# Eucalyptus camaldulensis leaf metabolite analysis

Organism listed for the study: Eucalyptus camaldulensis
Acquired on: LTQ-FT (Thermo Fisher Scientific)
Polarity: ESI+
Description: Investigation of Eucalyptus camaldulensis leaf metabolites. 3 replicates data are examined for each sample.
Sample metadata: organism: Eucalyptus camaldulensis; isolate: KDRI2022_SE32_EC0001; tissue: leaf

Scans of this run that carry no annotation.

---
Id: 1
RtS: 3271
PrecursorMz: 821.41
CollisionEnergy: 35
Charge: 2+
peakList:
- [648.28, 24]
- [668.25, 36]
- [682.37, 62]
- [725.15, 26]
- [804.17, 44]
- [812.69, 100]
- [1133.57, 34]
- [1169.47, 38]
- [1226.50, 37]
- [1246.60, 30]

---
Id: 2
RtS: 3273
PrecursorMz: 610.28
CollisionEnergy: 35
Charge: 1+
peakList:
- [195.09, 17]
- [366.18, 13]
- [397.31, 73]
- [398.28, 66]
- [436.20, 14]
- [437.20, 11]
- [448.23, 100]
- [449.25, 91]
- [577.31, 14]
- [578.29, 24]

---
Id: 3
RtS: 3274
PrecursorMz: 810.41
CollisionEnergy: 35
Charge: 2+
peakList:
- [666.02, 14]
- [679.99, 59]
- [722.37, 9]
- [736.53, 100]
- [787.90, 14]
- [793.13, 8]
- [1065.47, 8]
- [1164.50, 21]
- [1165.61, 8]
- [1221.51, 9]

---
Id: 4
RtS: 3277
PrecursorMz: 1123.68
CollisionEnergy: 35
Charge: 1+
peakList:
- [863.54, 2]
- [898.56, 2]
- [948.57, 1]
- [994.63, 7]
- [1037.60, 4]
- [1061.68, 2]
- [1065.65, 100]
- [1066.62, 4]
- [1095.66, 3]
- [1105.67, 24]

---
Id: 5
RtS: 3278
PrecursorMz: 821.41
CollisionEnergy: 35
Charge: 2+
peakList:
- [668.55, 67]
- [682.49, 98]
- [738.82, 41]
- [804.63, 71]
- [812.39, 68]
- [813.07, 100]
- [1133.54, 42]
- [1169.56, 58]
- [1226.46, 70]
- [1246.62, 54]

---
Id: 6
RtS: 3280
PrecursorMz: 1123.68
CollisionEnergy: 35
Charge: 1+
peakList:
- [863.48, 2]
- [898.55, 2]
- [948.71, 2]
- [994.61, 6]
- [1037.62, 4]
- [1061.74, 2]
- [1065.60, 100]
- [1066.70, 4]
- [1095.75, 3]
- [1105.67, 24]

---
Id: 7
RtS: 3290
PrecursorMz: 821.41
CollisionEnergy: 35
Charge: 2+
peakList:
- [478.23, 28]
- [668.50, 52]
- [682.56, 61]
- [799.11, 38]
- [804.62, 47]
- [812.67, 100]
- [1133.52, 39]
- [1169.54, 35]
- [1226.47, 40]
- [1246.64, 36]

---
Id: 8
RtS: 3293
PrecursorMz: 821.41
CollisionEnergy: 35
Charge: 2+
peakList:
- [668.48, 100]
- [682.28, 77]
- [725.05, 49]
- [738.99, 48]
- [804.28, 98]
- [812.40, 48]
- [813.10, 74]
- [1169.51, 51]
- [1226.46, 65]
- [1246.63, 58]

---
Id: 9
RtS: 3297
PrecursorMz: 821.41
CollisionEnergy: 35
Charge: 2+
peakList:
- [668.52, 63]
- [682.24, 47]
- [682.97, 49]
- [733.72, 36]
- [739.07, 55]
- [804.17, 43]
- [812.67, 100]
- [1169.44, 33]
- [1226.51, 41]
- [1246.62, 32]

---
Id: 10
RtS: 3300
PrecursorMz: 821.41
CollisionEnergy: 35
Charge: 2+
peakList:
- [669.01, 25]
- [682.28, 32]
- [682.90, 31]
- [733.68, 30]
- [739.02, 44]
- [804.28, 40]
- [812.71, 100]
- [813.60, 25]
- [1226.51, 26]
- [1246.63, 27]

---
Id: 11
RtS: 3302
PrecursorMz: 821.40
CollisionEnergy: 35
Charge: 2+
peakList:
- [668.51, 86]
- [682.33, 46]
- [682.96, 39]
- [738.91, 38]
- [804.73, 55]
- [812.67, 100]
- [1133.51, 41]
- [1169.40, 39]
- [1226.49, 48]
- [1246.68, 45]

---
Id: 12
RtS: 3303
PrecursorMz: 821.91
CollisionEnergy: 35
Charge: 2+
peakList:
- [669.08, 53]
- [677.07, 60]
- [682.34, 92]
- [683.06, 59]
- [738.99, 58]
- [804.18, 68]
- [805.00, 57]
- [812.48, 92]
- [813.16, 100]
- [1226.54, 54]
